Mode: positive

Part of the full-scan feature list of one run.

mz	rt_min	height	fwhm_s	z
564.522	16.87	2.2e2	13	-
563.478	16.87	2.1e2	4	-
615.499	16.87	2.0e2	15	-
592.544	16.87	2.0e2	4	-
586.485	16.87	1.9e2	6	-
600.489	16.87	1.9e2	5	-
503.416	16.87	1.8e2	9	-
634.584	16.87	1.8e2	8	-
543.439	16.87	1.8e2	59	-
498.394	16.88	1.8e2	5	-
580.560	16.88	1.8e2	4	-
617.511	16.89	1.9e2	9	-
523.469	16.90	1.8e2	6	-
551.485	16.91	1.9e2	2	-
594.575	16.93	1.9e2	5	1
590.529	16.94	2.0e2	7	-
537.158	16.97	5.7e2	5	-
469.383	16.97	1.9e2	4	-
536.155	16.98	9.9e2	5	-
538.157	16.98	4.2e2	5	1
577.511	16.98	1.8e2	4	-
764.521	16.99	4.6e2	3	1
769.477	16.99	2.9e2	3	1
482.405	16.99	2.1e2	9	-
658.508	17.00	2.2e2	3	-
550.509	17.00	2.1e2	3	-
585.474	17.01	2.2e2	14	-
632.574	17.01	1.8e2	3	-
493.427	17.03	2.0e2	13	-
607.540	17.04	2.2e2	12	-
597.497	17.04	2.1e2	7	-
519.445	17.04	2.0e2	25	-
565.497	17.05	2.3e2	7	-
606.576	17.05	2.2e2	10	-
589.489	17.05	2.1e2	11	-
487.379	17.05	2.1e2	17	-
447.354	17.05	2.0e2	50	-
625.530	17.05	2.0e2	3	-
608.595	17.05	1.8e2	4	-
437.371	17.05	1.8e2	35	-
